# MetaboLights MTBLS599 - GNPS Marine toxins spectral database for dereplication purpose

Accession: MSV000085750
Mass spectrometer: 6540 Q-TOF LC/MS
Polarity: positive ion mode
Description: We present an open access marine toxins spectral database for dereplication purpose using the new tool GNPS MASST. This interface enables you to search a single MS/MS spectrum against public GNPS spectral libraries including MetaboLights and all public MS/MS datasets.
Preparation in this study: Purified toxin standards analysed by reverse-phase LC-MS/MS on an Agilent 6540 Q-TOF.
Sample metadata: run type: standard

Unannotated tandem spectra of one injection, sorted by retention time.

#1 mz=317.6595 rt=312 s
strong (>30%): 62.9282 67.0536 69.0693 70.0645 77.0380 81.0691 89.0585 91.0527
medium (5-30%): 64.9266 65.0382 71.0479 71.0853 73.0273 79.0538 83.0839 87.0432 88.0745 90.9754 93.0694 95.0844 97.0633 97.1013 105.0685 107.0855 109.1003 113.0580 123.0797 133.0864

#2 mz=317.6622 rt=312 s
strong (>30%): 62.9280 67.0533 69.0694 70.0644 71.0847 77.0378 79.0536 81.0697 89.0591 91.0530
medium (5-30%): 60.0440 64.9264 65.0377 71.0483 73.0276 83.0495 83.0838 87.0430 88.0746 90.9762 93.0672 95.0844 105.0678 107.0836 109.1009 123.0787 133.0861 139.9126

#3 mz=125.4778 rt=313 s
strong (>30%): 62.9283 67.0536 70.0650 77.0372 89.0588 91.0532
medium (5-30%): 60.0445 64.9259 65.0375 69.0695 71.0483 71.0851 73.0278 73.0638 79.0533 81.0692 83.0838 85.0999 87.0432 88.0750 90.9759 93.0685 95.0843 101.0590 105.0683 107.0839 109.1009 119.0842

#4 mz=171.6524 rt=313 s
strong (>30%): 67.0536 70.0643 71.0846 77.0380 81.0691 89.0589 91.0532
medium (5-30%): 60.0440 62.9284 64.9261 65.0380 69.0690 71.0485 73.0275 73.0646 79.0529 83.0848 87.0434 88.0754 93.0685 95.0485 95.0842 105.0694 107.0831 109.0994 115.0529 119.0834 133.0848

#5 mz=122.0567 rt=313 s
strong (>30%): 62.9284 67.0537 70.0649 71.0849 77.0372 89.0587 91.0537
medium (5-30%): 60.0434 64.9264 65.0375 69.0690 71.0483 73.0271 79.0534 80.0500 81.0689 83.0847 85.0998 87.0431 88.0743 90.9749 93.0691 95.0854 97.0641 105.0680 107.0836 109.1004 113.0580

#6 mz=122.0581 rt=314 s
strong (>30%): 60.0438 62.9284 67.0535 69.0695 70.0644 71.0849 77.0377 79.0539 81.0695 89.0593 91.0538
medium (5-30%): 60.0802 64.9260 65.0375 71.0484 73.0277 80.0531 83.0490 83.0847 87.0432 88.0745 90.9757 93.0686 95.0849 105.0686 107.0848 109.1011 119.0831

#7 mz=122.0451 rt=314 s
strong (>30%): 60.0379 62.9223 67.0467 69.0623 70.0572 71.0778 77.0302 79.0456 81.0612 87.0349 89.0503 91.0445
medium (5-30%): 64.9198 65.0314 71.0417 73.0209 73.0566 83.0761 85.0920 88.0663 93.0593 95.0758 97.0547 105.0589 107.0732 109.0891 115.0414 119.0729

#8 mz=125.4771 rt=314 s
strong (>30%): 60.0437 62.9282 67.0534 69.0692 70.0640 77.0376 81.0687 89.0587 91.0536
medium (5-30%): 64.9264 65.0377 71.0491 71.0849 73.0280 79.0539 83.0844 85.1009 87.0430 88.0748 93.0693 95.0847 97.0642 105.0684 107.0497 107.0840 109.1010 121.0634 123.0793

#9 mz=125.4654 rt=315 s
strong (>30%): 60.0388 62.9221 67.0472 69.0628 70.0578 71.0782 77.0307 81.0610 89.0508 91.0449
medium (5-30%): 64.9205 65.0317 71.0416 73.0210 73.0569 79.0461 83.0773 85.0924 87.0352 88.0666 93.0587 95.0757 97.0903 105.0583 107.0731 109.0891 119.0719 123.0684

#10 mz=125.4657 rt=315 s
strong (>30%): 60.0383 67.0473 69.0630 70.0584 71.0781 77.0308 89.0508 91.0448
medium (5-30%): 62.9225 64.9198 65.0319 71.0419 73.0207 73.0567 79.0466 81.0611 83.0771 85.0927 87.0352 88.0673 90.9675 93.0602 95.0753 105.0592 107.0363 107.0743 109.0888 119.0730

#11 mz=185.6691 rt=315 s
strong (>30%): 60.0441 62.9286 67.0533 69.0690 77.0378 81.0692 89.0586
medium (5-30%): 64.9266 65.0377 70.0647 71.0491 71.0854 73.0278 73.0637 79.0533 83.0845 85.1001 87.0436 88.0746 91.0537 93.0692 95.0847 97.0638 105.0676 107.0839 109.1010 119.0841 133.0849

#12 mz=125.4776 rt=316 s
strong (>30%): 60.0438 62.9284 67.0535 69.0692 70.0650 71.0482 71.0852 77.0378 79.0539 89.0588 91.0530
medium (5-30%): 64.9270 65.0378 73.0277 73.0640 80.0548 81.0692 83.0854 85.1009 87.0431 88.0747 90.9760 93.0698 95.0847 97.0646 105.0685 107.0850 109.0999

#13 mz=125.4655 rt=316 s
strong (>30%): 60.0381 62.9220 67.0468 69.0626 70.0578 71.0786 77.0305 81.0617 87.0351 89.0503 91.0450
medium (5-30%): 64.9202 65.0316 71.0420 73.0206 79.0459 83.0762 85.0925 88.0667 90.9674 93.0601 95.0752 97.0550 105.0585 107.0748 109.0896 119.0731 123.0671

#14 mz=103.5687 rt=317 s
strong (>30%): 60.0377 62.9223 67.0469 69.0624 70.0571 71.0780 77.0303 89.0502 91.0442
medium (5-30%): 64.9203 65.0313 71.0416 73.0206 73.0569 78.0359 79.0456 80.0426 81.0610 83.0767 85.0568 85.0917 87.0358 88.0661 90.9679 93.0588 95.0749 96.9114 97.0553

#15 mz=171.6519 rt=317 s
strong (>30%): 62.9287 67.0533 69.0692 70.0646 71.0850 77.0377 81.0696 89.0588 91.0530
medium (5-30%): 60.0436 64.9262 65.0376 71.0493 73.0277 79.0537 80.0518 83.0845 85.1006 87.0430 88.0745 90.9759 93.0690 95.0845 105.0683 107.0844 109.0988 119.0842 133.0847

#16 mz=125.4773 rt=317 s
strong (>30%): 62.9283 67.0533 69.0692 70.0648 71.0845 77.0379 89.0590
medium (5-30%): 60.0441 64.9264 65.0382 71.0483 73.0284 73.0644 79.0536 81.0692 83.0850 85.1006 87.0426 88.0752 91.0539 93.0684 95.0844 97.0631 97.0988 105.0688 107.0849 109.0999 123.0789

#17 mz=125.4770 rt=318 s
strong (>30%): 62.9284 67.0533 70.0647 71.0851 77.0378 81.0694 89.0587 91.0536
medium (5-30%): 60.0437 64.9274 65.0382 69.0691 71.0488 73.0275 79.0532 83.0845 85.1009 87.0434 88.0752 90.9755 93.0694 95.0843 105.0691 107.0847 109.1000 119.0832 121.1003 123.0795

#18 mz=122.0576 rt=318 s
strong (>30%): 62.9283 67.0536 69.0690 70.0643 71.0849 77.0379 81.0692 89.0590 91.0540
medium (5-30%): 60.0434 64.9264 65.0379 71.0484 73.0279 73.0637 79.0536 83.0844 85.0993 87.0432 88.0742 90.9763 93.0691 95.0839 101.0582 105.0695 107.0834 109.0992 119.0836

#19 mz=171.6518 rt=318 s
strong (>30%): 62.9284 65.0378 67.0535 70.0647 77.0379 81.0691 89.0586
medium (5-30%): 60.0433 64.9268 69.0693 71.0488 71.0848 73.0274 73.0645 79.0536 80.0509 83.0847 85.1003 87.0426 88.0749 91.0536 93.0325 93.0667 94.0633 95.0847 105.0688 119.0841 133.0843

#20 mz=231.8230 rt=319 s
strong (>30%): 62.9280 65.0377 67.0535 77.0381 81.0688 89.0590
medium (5-30%): 60.0437 64.9256 69.0697 70.0651 71.0486 71.0847 73.0280 73.0641 79.0534 83.0843 85.1005 87.0433 88.0749 91.0532 93.0686 95.0848 97.0646 105.0691 107.0841 109.0996 121.1003 133.0865

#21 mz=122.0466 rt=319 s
strong (>30%): 62.9224 65.0320 67.0472 69.0626 70.0581 71.0785 77.0309 81.0619 89.0512 91.0449
medium (5-30%): 60.0380 64.9200 71.0420 73.0206 79.0466 83.0767 85.0923 87.0360 88.0671 90.9680 93.0240 93.0602 95.0763 105.0590 107.0739 109.0906 117.0579 119.0740

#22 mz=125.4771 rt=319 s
strong (>30%): 62.9282 65.0379 67.0538 69.0689 70.0646 71.0478 71.0843 77.0375 87.0436 89.0590 91.0534 93.0692
medium (5-30%): 60.0439 64.9269 73.0279 79.0535 81.0690 83.0851 85.1006 88.0747 90.9761 93.0320 95.0482 95.0844 97.1006 105.0686 107.0839 119.0844

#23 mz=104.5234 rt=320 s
strong (>30%): 62.9228 65.0321 67.0474 69.0631 70.0587 73.0214 77.0309 87.0351 89.0511 91.0452
medium (5-30%): 60.0383 64.9206 71.0415 71.0788 73.0580 79.0463 80.0442 81.0618 83.0404 83.0770 85.0921 88.0656 90.9678 93.0241 93.0604 95.0762 97.0920 101.0495

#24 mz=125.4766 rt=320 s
strong (>30%): 62.9284 65.0379 67.0536 69.0691 70.0643 71.0851 77.0377 81.0691 89.0589 95.0846
medium (5-30%): 60.0432 64.9261 71.0481 73.0280 73.0644 79.0532 83.0846 85.1009 87.0429 88.0752 91.0535 93.0320 93.0687 107.0843 109.0990 120.0806 121.0277 121.0996

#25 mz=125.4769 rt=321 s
strong (>30%): 62.9285 65.0381 67.0534 69.0695 70.0647 71.0850 77.0377 81.0692 89.0587 91.0533
medium (5-30%): 60.0440 64.9269 71.0484 73.0275 73.0638 79.0531 80.0532 83.0846 87.0429 93.0332 93.0692 95.0849 101.0578 105.0683 107.0846 115.0516 119.0841 121.0272

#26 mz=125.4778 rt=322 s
strong (>30%): 62.9281 65.0378 67.0535 69.0693 70.0648 77.0378 79.0536 81.0691 89.0592 91.0536 95.0844
medium (5-30%): 60.0444 64.9264 66.0410 71.0481 71.0844 73.0280 83.0849 85.1006 87.0431 88.0746 93.0333 93.0689 105.0696 107.0839 109.1005 121.0277 123.0796

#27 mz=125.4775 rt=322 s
strong (>30%): 62.9283 65.0379 67.0535 69.0698 70.0648 71.0854 77.0378 79.0538 81.0688 87.0435 89.0590 91.0537
medium (5-30%): 60.0447 64.9271 71.0492 73.0279 83.0849 88.0751 93.0330 93.0692 95.0845 105.0700 107.0845 109.1005 115.0523 119.0846 121.0283 121.0981

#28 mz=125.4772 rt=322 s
strong (>30%): 65.0380 67.0536 79.0534 81.0692 89.0593
medium (5-30%): 60.0432 62.9282 64.9270 69.0329 69.0695 70.0645 71.0484 71.0851 73.0277 77.0380 83.0848 85.1005 87.0430 91.0535 93.0327 93.0686 95.0847 105.0686 107.0475 107.0841 109.1007 119.0853 121.0268

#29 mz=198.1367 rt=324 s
strong (>30%): 62.9281 65.0380 67.0533 69.0692 77.0378 79.0536 81.0692 89.0590 91.0535 95.0851
medium (5-30%): 60.0446 64.9266 70.0653 71.0485 71.0848 73.0279 73.0634 83.0849 87.0428 88.0743 93.0329 93.0689 105.0690 107.0839 109.1005 119.0844 121.0273 133.0865

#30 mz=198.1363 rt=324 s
strong (>30%): 62.9288 65.0379 67.0537 69.0692 70.0649 77.0379 79.0531 81.0692 89.0591 91.0533 95.0850
medium (5-30%): 64.9268 71.0489 71.0853 73.0275 83.0846 85.1007 87.0432 88.0751 93.0333 93.0690 105.0690 107.0842 109.0994 115.0524 119.0841 133.0838 149.0220

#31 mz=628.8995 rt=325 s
strong (>30%): 62.9283 65.0379 67.0535 69.0693 70.0643 77.0382 79.0540 81.0693 89.0588 91.0533 93.0688 95.0844
medium (5-30%): 64.9261 71.0485 71.0850 73.0281 73.0459 83.0846 87.0437 88.0752 90.9754 97.1001 105.0688 109.0648 109.1004 133.0848 133.0994 320.2540

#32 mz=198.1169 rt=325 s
strong (>30%): 62.9221 65.0316 67.0470 69.0627 70.0585 71.0419 71.0785 73.0210 77.0304 79.0459 81.0610 89.0503 91.0448 93.0597 95.0757
medium (5-30%): 60.0380 64.9200 73.0386 83.0770 87.0351 88.0662 105.0584 109.0895 115.0425 119.0726 121.0880 133.0719 133.0842

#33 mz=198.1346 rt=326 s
strong (>30%): 62.9283 65.0380 67.0536 69.0689 70.0647 71.0852 77.0377 79.0535 81.0690 89.0591 91.0534 95.0851
medium (5-30%): 60.0435 64.9269 71.0480 73.0271 73.0458 83.0479 83.0845 87.0426 88.0744 90.9755 93.0687 105.0691 109.0997 121.0982 123.0797 133.0863

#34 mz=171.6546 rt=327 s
strong (>30%): 62.9286 67.0537 69.0695 70.0649 77.0384 79.0532 81.0687 89.0589 91.0535 95.0839
medium (5-30%): 60.0439 64.9262 65.0381 71.0486 71.0853 73.0275 73.0462 73.0645 83.0848 87.0434 88.0743 93.0690 105.0690 107.0844 109.1004 119.0842 123.0799 133.0855

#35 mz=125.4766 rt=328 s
strong (>30%): 62.9284 67.0535 69.0695 70.0643 71.0847 77.0381 81.0691 87.0432 89.0586 91.0536 95.0843
medium (5-30%): 60.0433 64.9260 65.0380 71.0487 73.0277 73.0638 79.0538 80.9468 83.0840 88.0747 93.0693 105.0692 107.0848 109.1003 119.0844 121.0995 123.0802

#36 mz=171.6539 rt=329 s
strong (>30%): 62.9284 67.0537 69.0694 70.0650 73.0276 77.0383 81.0691 87.0430 89.0591 91.0531 95.0846
medium (5-30%): 64.9260 65.0381 71.0484 71.0845 79.0534 83.0851 85.1004 88.0744 90.9755 93.0689 105.0685 107.0835 109.0998 119.0846 121.1001 123.0804 133.0854

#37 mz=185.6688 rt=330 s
strong (>30%): 62.9283 67.0532 69.0692 70.0651 71.0851 77.0382 79.0530 87.0430 89.0592 91.0537 95.0848
medium (5-30%): 60.0446 64.9263 65.0382 69.0325 71.0488 73.0272 81.0691 83.0850 88.0752 93.0691 97.0651 97.0995 105.0681 107.0845 119.0852 123.0802 133.0855

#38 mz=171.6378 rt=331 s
strong (>30%): 62.9226 67.0473 69.0625 70.0580 71.0783 73.0207 77.0305 79.0459 81.0617 87.0356 89.0506 91.0448 95.0755
medium (5-30%): 64.9205 65.0318 71.0423 83.0407 83.0769 85.0928 90.9670 93.0599 97.0546 105.0592 107.0748 109.0887 115.0417 123.0685 133.0730

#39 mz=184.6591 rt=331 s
strong (>30%): 62.9286 67.0535 69.0689 70.0646 71.0847 77.0382 81.0694 89.0591 95.0845
medium (5-30%): 60.0435 64.9264 65.0379 71.0488 73.0279 79.0537 83.0845 85.1001 87.0432 88.0750 91.0531 93.0692 97.1005 105.0692 107.0843 109.1000 121.0993 133.0846 133.0973

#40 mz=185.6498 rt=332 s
strong (>30%): 62.9220 67.0470 70.0580 77.0308 81.0614 89.0505
medium (5-30%): 64.9203 65.0316 69.0620 71.0414 71.0779 73.0205 73.0563 79.0458 83.0765 87.0346 88.0665 90.9677 91.0450 93.0604 95.0757 97.0546 105.0590 107.0732 109.0892 119.0722 121.0880 133.0735

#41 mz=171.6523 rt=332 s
strong (>30%): 62.9285 67.0538 69.0696 70.0649 71.0844 77.0381 79.0541 81.0690 87.0434 89.0592 95.0845
medium (5-30%): 60.0434 64.9264 71.0486 73.0276 83.0850 85.1004 88.0748 90.9753 91.0534 93.0690 97.0647 105.0693 107.0839 109.1001 121.0986 123.0797 133.0861

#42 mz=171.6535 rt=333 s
strong (>30%): 62.9282 67.0536 69.0692 70.0648 71.0846 77.0379 81.0688 89.0591
medium (5-30%): 60.0453 64.9263 65.0376 71.0488 72.0808 73.0284 73.0637 79.0534 83.0848 85.1009 87.0433 88.0747 91.0533 93.0687 95.0846 105.0699 107.0847 109.0999 123.0799 133.0858

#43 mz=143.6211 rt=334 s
strong (>30%): 62.9284 67.0536 69.0692 70.0650 71.0848 77.0377 89.0594 91.0530
medium (5-30%): 60.0434 64.9266 65.0377 71.0483 73.0277 79.0536 81.0691 83.0842 85.1004 87.0435 88.0743 90.9751 93.0695 95.0850 97.0632 105.0685 107.0838 109.1004 123.0799 133.0859

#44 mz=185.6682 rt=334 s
strong (>30%): 62.9286 67.0540 69.0689 70.0645 71.0854 77.0380 89.0591 91.0532 95.0847
medium (5-30%): 60.0445 64.9266 65.0387 71.0485 73.0275 79.0532 81.0695 83.0848 85.1009 87.0431 88.0754 93.0688 97.0659 105.0692 107.0836 109.0997 121.0991 123.0810 133.0851

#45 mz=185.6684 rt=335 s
strong (>30%): 62.9285 67.0533 69.0691 70.0648 71.0848 73.0275 77.0379 81.0689 87.0429 89.0590 91.0540 95.0847
medium (5-30%): 60.0444 64.9268 65.0380 71.0482 73.0645 79.0535 83.0841 85.1004 88.0755 90.9752 93.0688 101.0589 105.0690 107.0843 109.1003 133.0851

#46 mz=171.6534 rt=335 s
strong (>30%): 62.9286 67.0536 69.0694 70.0649 71.0851 77.0380 89.0590 91.0540
medium (5-30%): 60.0807 64.9269 65.0382 71.0487 73.0276 73.0638 79.0537 81.0692 83.0847 85.1010 87.0436 88.0748 93.0685 95.0850 105.0690 107.0841 109.0671 109.0995 123.0800 133.0849

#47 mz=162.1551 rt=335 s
strong (>30%): 62.9284 67.0536 69.0692 71.0851 77.0378 81.0691 89.0592 91.0536 95.0848
medium (5-30%): 64.9264 65.0383 70.0645 71.0487 73.0276 79.0534 83.0846 85.1002 87.0432 88.0747 90.9752 93.0686 101.0597 105.0688 107.0842 109.1000 119.0850 123.0796 133.0851

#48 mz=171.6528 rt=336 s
strong (>30%): 62.9283 67.0536 69.0694 70.0647 71.0851 77.0381 79.0534 81.0689 89.0591 91.0538 95.0844
medium (5-30%): 64.9263 65.0379 71.0477 73.0277 83.0854 85.1003 87.0431 88.0753 90.9758 93.0692 97.0648 105.0694 107.0850 109.1003 119.0834 121.0996 133.0855

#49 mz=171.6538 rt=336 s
strong (>30%): 62.9289 67.0539 69.0694 70.0648 71.0849 73.0280 77.0379 79.0536 89.0591 91.0530
medium (5-30%): 60.0458 64.9262 65.0375 71.0489 81.0692 83.0844 85.1006 87.0430 88.0749 90.9764 93.0690 95.0845 105.0681 107.0845 109.1002 119.0833 121.0999 133.0848

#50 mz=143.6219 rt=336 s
strong (>30%): 62.9288 67.0536 71.0853 81.0690 89.0591
medium (5-30%): 60.0441 64.9269 65.0376 69.0698 70.0646 71.0487 73.0276 77.0378 79.0536 83.0853 85.1005 87.0429 88.0757 91.0534 93.0687 95.0848 97.0641 105.0693 107.0841 109.1004 119.0837 121.1008 133.0863

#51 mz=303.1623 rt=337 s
strong (>30%): 62.9283 67.0539 69.0695 71.0846 77.0378 89.0591 95.0851
medium (5-30%): 60.0442 64.9265 65.0377 70.0648 71.0487 73.0278 79.0534 81.0693 83.0487 83.0846 87.0433 88.0747 90.9754 91.0531 93.0696 97.0648 105.0684 107.0844 109.1004 121.0996 133.0846
